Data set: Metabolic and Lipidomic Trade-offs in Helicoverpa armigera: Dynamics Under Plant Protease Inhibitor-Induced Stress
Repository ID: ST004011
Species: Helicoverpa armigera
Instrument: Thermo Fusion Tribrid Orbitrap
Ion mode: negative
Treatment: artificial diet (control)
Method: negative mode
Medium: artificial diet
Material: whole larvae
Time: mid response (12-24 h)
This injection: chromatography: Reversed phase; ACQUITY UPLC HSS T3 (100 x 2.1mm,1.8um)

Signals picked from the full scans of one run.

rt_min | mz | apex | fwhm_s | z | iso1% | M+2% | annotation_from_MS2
4.34 | 389.2465 | 3.2e5 | 18 | 1 | 23 | 33 |
4.34 | 399.2752 | 3.0e5 | 14 | 1 | 25 | 3 |
4.71 | 377.1426 | 8.2e4 | 15 | 1 | 9 | 8 |
4.76 | 653.4065 | 4.3e5 | 13 | 1 | 45 | - |
4.76 | 621.3283 | 4.0e5 | 13 | 1 | 36 | 7 |
4.76 | 611.2996 | 1.0e5 | 11 | 1 | 36 | 31 |
4.84 | 568.3625 | 5.6e5 | 14 | 1 | 31 | 5 |
4.90 | 770.4188 | 1.3e5 | 16 | 1 | 28 | 5 |
4.96 | 271.2281 | 5.5e5 | 25 | 1 | 18 | 1 | C16H31O3-
4.96 | 815.4052 | 4.4e5 | 16 | 1 | 55 | 16 |
4.96 | 783.3348 | 1.6e5 | 18 | 1 | 41 | 11 |
4.99 | 701.4280 | 4.3e6 | 18 | 1 | 45 | 11 | C40H61O10-
4.99 | 655.4223 | 1.7e6 | 18 | 1 | 43 | 11 | C39H59O8-
4.99 | 691.3994 | 1.4e6 | 18 | 1 | 43 | 27 |
4.99 | 681.2973 | 4.5e5 | 13 | 1 | 38 | 9 |
4.99 | 718.4179 | 3.9e5 | 18 | 1 | 39 | 10 |
4.99 | 795.2745 | 3.4e5 | 15 | 1 | 52 | 14 |
4.99 | 769.4153 | 2.8e5 | 18 | - | - | - | C41H60F3O10-
4.99 | 740.4392 | 9.3e4 | 16 | 1 | 42 | 14 |
5.02 | 485.2830 | 6.6e5 | 20 | 1 | 32 | 6 |
5.02 | 327.1271 | 4.4e5 | 16 | 1 | 9 | 2 |
5.02 | 698.2879 | 9.0e4 | 11 | 1 | 37 | - |
5.02 | 411.3232 | 8.7e4 | 15 | 1 | 21 | - |
5.05 | 449.3124 | 2.6e5 | 13 | 1 | 25 | 4 |
5.05 | 554.3286 | 1.5e5 | 15 | 1 | 45 | 7 |
5.05 | 439.2836 | 1.1e5 | 11 | 1 | 29 | 32 |
5.05 | 372.1247 | 8.7e4 | 22 | 1 | 17 | - |
5.08 | 378.3016 | 1.7e5 | 13 | 1 | 25 | - |
5.11 | 497.2582 | 3.8e5 | 15 | 1 | 27 | 5 |
5.20 | 480.3097 | 4.8e5 | 18 | 1 | 25 | 4 |
5.23 | 568.3624 | 4.4e5 | 16 | 1 | 31 | 5 |
5.26 | 623.3805 | 2.9e5 | 14 | 1 | 39 | 8 |
5.29 | 426.3016 | 9.6e4 | 14 | 1 | 27 | - |
5.32 | 297.2435 | 2.4e5 | 36 | 1 | 20 | - | C18H33O3-
5.35 | 585.3583 | 2.0e5 | 14 | 1 | 29 | 5 |
5.38 | 575.3295 | 1.0e5 | 16 | 1 | 33 | 34 |
5.47 | 523.2737 | 9.2e4 | 14 | 1 | 33 | - |
5.59 | 514.8934 | 1.6e5 | 196 | - | - | - |
5.59 | 446.9059 | 1.6e5 | 224 | 1 | 9 | - |
5.59 | 365.2465 | 1.4e5 | 12 | 1 | 22 | 35 |
5.59 | 429.1952 | 7.7e4 | 21 | 1 | 25 | - |
5.62 | 375.2753 | 2.8e5 | 16 | 1 | 22 | - |
5.62 | 582.8811 | 1.3e5 | 185 | 1 | 12 | 5 |
5.62 | 650.8687 | 9.8e4 | 96 | 1 | 15 | - |
5.65 | 724.8732 | 1.0e5 | 32 | 1 | 12 | 6 |
5.68 | 392.3171 | 4.6e5 | 18 | 1 | 26 | 3 |
5.68 | 401.2909 | 4.2e5 | 20 | 1 | 23 | 3 |
5.68 | 597.3286 | 1.8e5 | 16 | 1 | 38 | 7 |
5.71 | 513.3587 | 3.6e5 | 14 | 1 | 35 | 5 | C32H49O5-
5.82 | 391.2622 | 6.0e5 | 21 | 1 | 22 | 29 |
5.82 | 378.9184 | 1.7e5 | 224 | 1 | 9 | - |
5.82 | 310.9310 | 1.0e5 | 169 | 1 | 9 | - |
5.85 | 293.1759 | 6.4e5 | 41 | 1 | 19 | - | C17H25O4-
5.85 | 316.9479 | 4.8e5 | 168 | - | - | - |
5.85 | 635.5260 | 1.2e5 | 12 | 1 | 41 | 9 |
5.85 | 609.5103 | 7.7e4 | 12 | 1 | 37 | - | C37H69O6-
5.88 | 279.2330 | 1.3e6 | 20 | 1 | 20 | 1 |
5.88 | 248.9605 | 2.8e5 | 168 | 1 | 5 | - |
5.88 | 424.1560 | 1.2e5 | 21 | 1 | 22 | - |
5.88 | 468.8968 | 7.7e4 | 168 | 1 | 9 | 6 |
5.91 | 379.1582 | 6.7e5 | 20 | 1 | 16 | 3 |
5.94 | 623.3440 | 2.5e5 | 27 | 1 | 39 | 9 |
5.94 | 658.3910 | 1.2e5 | 18 | 1 | 48 | 12 |
5.97 | 464.3146 | 2.2e5 | 14 | 1 | 21 | 4 | C23H47NO6P-
6.03 | 299.2591 | 8.8e4 | 16 | 1 | 21 | - |
6.23 | 509.3306 | 9.4e4 | 15 | 1 | 27 | 6 |
6.46 | 499.2737 | 1.6e6 | 17 | 1 | 29 | 4 | C26H43O7S-
6.53 | 525.2893 | 1.5e5 | 29 | 1 | 35 | 5 |
6.62 | 587.3738 | 1.3e5 | 13 | 1 | 33 | 5 |
6.62 | 577.3450 | 7.6e4 | 15 | 1 | 38 | 36 |
6.79 | 465.3044 | 1.3e6 | 14 | 1 | 30 | 4 |
6.79 | 533.2920 | 1.6e5 | 16 | 1 | 29 | 5 |
6.79 | 601.2797 | 7.6e4 | 14 | 1 | 30 | - |
6.87 | 477.3434 | 3.1e5 | 14 | 1 | 31 | 5 |
6.87 | 394.3326 | 1.7e5 | 11 | 1 | 21 | - | C24H44NO3-
6.87 | 467.3141 | 1.7e5 | 11 | 1 | 30 | 30 |
6.87 | 299.2592 | 1.0e5 | 24 | 1 | 20 | - | C18H35O3-
6.90 | 355.1583 | 6.5e5 | 14 | 1 | 13 | 3 |
6.90 | 491.3202 | 2.6e5 | 21 | 1 | 31 | 5 |
6.90 | 610.3909 | 1.9e5 | 12 | 1 | 44 | 10 |
6.90 | 701.5115 | 1.2e5 | 16 | 1 | 38 | 8 |
6.93 | 255.2330 | 2.2e5 | 23 | 1 | 15 | - |
6.96 | 921.4905 | 8.9e4 | 32 | 1 | 46 | - |
7.14 | 513.2892 | 1.2e5 | 12 | 1 | 29 | - |
7.17 | 381.1739 | 4.4e5 | 11 | 1 | 17 | 2 |
7.20 | 625.3596 | 1.1e5 | 14 | 1 | 36 | - |
7.26 | 479.3201 | 1.1e6 | 14 | 1 | 30 | 5 |
7.29 | 281.2486 | 4.6e5 | 23 | 1 | 20 | - |
7.29 | 547.3077 | 1.6e5 | 20 | 1 | 26 | 5 |
7.32 | 393.2778 | 7.3e5 | 12 | 1 | 23 | 31 |
7.32 | 293.1759 | 5.8e5 | 51 | 1 | 19 | - | C17H25O4-
7.32 | 639.5572 | 2.0e5 | 9 | 1 | 40 | 8 |
7.32 | 457.2265 | 1.1e5 | 14 | 1 | 24 | - |
7.35 | 403.3065 | 5.7e5 | 14 | 1 | 24 | 3 |
7.41 | 491.3202 | 2.2e5 | 21 | 1 | 34 | 5 |
7.50 | 701.5115 | 1.7e5 | 16 | 1 | 46 | - |
7.67 | 492.3475 | 1.0e5 | 18 | - | - | - |
7.73 | 527.3054 | 4.1e6 | 20 | 1 | 30 | 5 | C28H47O7S-
7.73 | 765.2863 | 1.5e5 | 27 | 1 | 40 | 9 |
7.73 | 551.2948 | 8.2e4 | 23 | 1 | 29 | 29 |
7.73 | 901.2611 | 7.9e4 | 32 | 1 | 40 | - |
7.76 | 493.3364 | 6.2e6 | 25 | 1 | 33 | 5 |
7.76 | 561.3236 | 7.2e5 | 25 | 1 | 32 | 5 |
7.76 | 629.3112 | 3.5e5 | 25 | 1 | 35 | 6 |
7.76 | 697.2988 | 2.4e5 | 27 | 1 | 37 | 8 |
7.76 | 581.3853 | 1.6e5 | 14 | 1 | 39 | - |
7.76 | 833.2738 | 1.1e5 | 28 | 1 | 32 | 7 |
7.79 | 511.3103 | 1.1e5 | 20 | 1 | 27 | - |
7.82 | 423.3273 | 1.5e6 | 12 | 1 | 30 | 5 |
7.91 | 923.5063 | 2.3e5 | 60 | 1 | 50 | - | C45H81O15P2-
7.94 | 977.6003 | 1.3e5 | 14 | 1 | 66 | 25 |
7.94 | 842.5563 | 9.4e4 | 23 | 1 | 53 | 17 | C45H81NO11P-
7.94 | 655.4223 | 9.3e4 | 14 | 1 | 47 | 10 |
8.09 | 703.5274 | 2.8e5 | 32 | 1 | 47 | - | C41H71N2O7-
8.12 | 495.3513 | 1.1e5 | 21 | 1 | 32 | 6 |
8.27 | 592.4668 | 1.9e5 | 30 | 1 | 11 | - |
8.29 | 541.3207 | 1.1e5 | 18 | 1 | 31 | - |
8.29 | 677.5115 | 1.0e5 | 16 | 1 | 52 | - |
8.38 | 510.8816 | 1.5e5 | 114 | 1 | 9 | 32 |
8.38 | 578.8692 | 1.4e5 | 112 | - | - | - |
8.38 | 646.8569 | 1.0e5 | 44 | - | - | - |
8.41 | 374.9066 | 1.2e5 | 116 | - | - | - |
8.44 | 591.4634 | 4.8e5 | 32 | - | - | - | C36H63O6-
8.44 | 442.8942 | 1.6e5 | 116 | 1 | 7 | 32 |
8.47 | 306.9192 | 1.0e5 | 118 | 1 | 6 | 34 |
8.50 | 293.1760 | 5.4e5 | 27 | 1 | 19 | - | C17H25O4-
8.50 | 383.1896 | 4.3e5 | 11 | 1 | 16 | 3 |
8.50 | 739.5373 | 1.6e5 | 12 | 1 | 41 | 13 | C42H75O10-
8.53 | 913.5840 | 5.3e5 | 11 | 1 | 60 | - |
8.53 | 283.2644 | 2.2e5 | 18 | 1 | 18 | - |
8.53 | 679.5274 | 2.1e5 | 27 | 1 | 47 | 9 | C39H71N2O7-
8.53 | 685.4822 | 1.4e5 | 18 | 1 | 41 | 30 |
8.56 | 452.9230 | 6.0e5 | 112 | 1 | 8 | 3 |
8.56 | 384.9354 | 5.0e5 | 112 | - | - | - |
8.56 | 520.9104 | 4.4e5 | 114 | 1 | 10 | 4 |
8.62 | 961.6053 | 3.0e6 | 13 | 1 | 64 | 22 |
8.62 | 951.5773 | 1.7e6 | 11 | 1 | 63 | 41 |
8.62 | 915.5988 | 4.8e5 | 14 | 1 | 57 | 20 |
8.62 | 705.5430 | 3.6e5 | 30 | 1 | 47 | - |
8.62 | 479.2245 | 2.9e5 | 16 | 1 | 24 | 40 |
8.62 | 978.5953 | 2.9e5 | 11 | 1 | 68 | 20 |
8.62 | 1029.5931 | 1.6e5 | 13 | 1 | 65 | 24 |
8.65 | 489.2533 | 7.9e5 | 18 | 1 | 28 | 9 |
8.68 | 443.2478 | 1.9e6 | 18 | 1 | 34 | 9 |
8.68 | 633.4856 | 1.7e5 | 14 | 1 | 43 | 9 | C37H65N2O6-
8.71 | 695.5111 | 2.3e5 | 23 | 1 | 43 | 9 |
8.71 | 855.5036 | 2.3e5 | 18 | 1 | 51 | 13 | PI 36:5, C45H77O13P [M-H]-
8.74 | 588.8981 | 3.3e5 | 116 | - | - | - |
8.74 | 656.8856 | 1.8e5 | 114 | - | - | - |
8.77 | 659.5012 | 1.2e5 | 18 | 1 | 45 | 12 |
8.77 | 724.8731 | 1.1e5 | 112 | - | - | - |
8.80 | 842.5561 | 9.2e4 | 18 | 1 | 50 | - | C45H81NO11P-
8.83 | 555.3365 | 2.1e6 | 20 | 1 | 34 | 5 | C30H51O7S-
8.83 | 623.4170 | 1.4e5 | 16 | 1 | 40 | 25 |
8.86 | 683.5011 | 1.3e5 | 14 | 1 | 47 | - | C41H67N2O6-
8.92 | 639.4118 | 2.7e5 | 16 | 1 | 38 | 8 | C35H59O10-
8.92 | 593.4064 | 2.2e5 | 16 | 1 | 37 | 8 |
8.92 | 629.3831 | 9.6e4 | 16 | 1 | 42 | 33 |
8.95 | 821.4917 | 2.0e5 | 16 | 1 | 48 | 14 |
8.98 | 685.5167 | 2.1e6 | 14 | 1 | 45 | 11 | C41H69N2O6-
8.98 | 753.5041 | 3.0e5 | 14 | 1 | 49 | 13 |
8.98 | 889.4790 | 1.2e5 | 14 | 1 | 57 | 18 |
8.98 | 957.4663 | 8.6e4 | 14 | 1 | 51 | 20 |
9.01 | 573.4529 | 1.7e5 | 30 | 1 | 37 | 7 | C36H61O5-
9.04 | 567.4634 | 3.6e5 | 41 | 1 | 39 | - | C34H63O6-
9.04 | 661.4667 | 8.5e4 | 27 | 1 | 44 | - | C37H66NaO8-
9.07 | 593.4791 | 7.2e5 | 27 | 1 | 40 | 6 | C36H65O6-
9.16 | 637.4326 | 2.5e5 | 16 | 1 | 37 | 9 |
9.19 | 621.4376 | 2.7e5 | 16 | 1 | 40 | 9 |
9.19 | 734.4772 | 2.3e5 | 14 | 1 | 42 | 12 | PE 36:6, C41H70NO8P [M-H]-
9.19 | 611.4088 | 1.4e5 | 16 | 1 | 39 | 31 |
9.25 | 661.5166 | 2.7e5 | 18 | - | - | - |
9.28 | 822.5297 | 2.0e5 | 16 | 1 | 52 | 16 |
9.34 | 831.5035 | 5.1e5 | 18 | 1 | 50 | 14 |
9.34 | 881.5192 | 8.4e4 | 20 | 1 | 51 | - | PI 38:6, C47H79O13P [M-H]-
9.34 | 671.5115 | 8.0e4 | 14 | 1 | 41 | 35 |
9.34 | 899.4909 | 7.7e4 | 20 | 1 | 47 | 16 | C44H77NaO15P-
9.37 | 857.5190 | 7.9e5 | 21 | 1 | 51 | 15 |
9.37 | 629.4673 | 7.5e4 | 14 | 1 | 34 | 8 | C34H67N2O6P [M-H]-
9.40 | 925.5057 | 1.0e5 | 20 | 1 | 47 | 18 |
9.43 | 844.5717 | 8.8e4 | 18 | 1 | 50 | - |
9.43 | 687.4980 | 7.6e4 | 21 | 1 | 53 | 29 |
9.46 | 697.5266 | 2.0e5 | 23 | 1 | 46 | 11 |
9.49 | 575.4687 | 2.6e6 | 25 | 1 | 39 | 9 | C36H63O5-
9.49 | 643.4561 | 2.5e5 | 23 | 1 | 43 | 9 | C37H64NaO7-
9.49 | 711.4437 | 1.2e5 | 23 | 1 | 48 | 13 |
9.49 | 779.4315 | 9.4e4 | 25 | 1 | 40 | 11 |
9.52 | 717.5194 | 2.2e5 | 14 | 1 | 40 | 9 | SM 32:2;O2, C37H73N2O6P [M+HCOO]-
9.52 | 684.4617 | 1.1e5 | 14 | 1 | 38 | - | PE 32:3, C37H68NO8P [M-H]-
9.58 | 743.4876 | 2.1e5 | 14 | 1 | 39 | - | PG 34:3, C40H73O10P [M-H]-
9.58 | 769.5032 | 1.8e5 | 16 | 1 | 44 | - | PG 36:4, C42H75O10P [M-H]-
9.60 | 782.4984 | 4.1e5 | 23 | 1 | 51 | 12 | PS 36:4, C42H74NO10P [M-H]-
9.60 | 557.4580 | 1.0e5 | 38 | - | - | - | C36H61O4-
9.66 | 661.5168 | 7.8e5 | 14 | 1 | 43 | 10 |
9.66 | 355.3219 | 2.6e5 | 21 | 1 | 26 | 3 |
9.66 | 549.4530 | 1.6e5 | 29 | 1 | 36 | 7 | C34H61O5-
9.66 | 729.5045 | 1.2e5 | 13 | 1 | 47 | 12 |
9.69 | 687.5325 | 1.5e6 | 14 | 1 | 45 | 11 | C41H71N2O6-
9.69 | 551.3747 | 3.1e5 | 11 | 1 | 33 | 8 |
9.69 | 755.5200 | 2.4e5 | 13 | 1 | 48 | 15 |
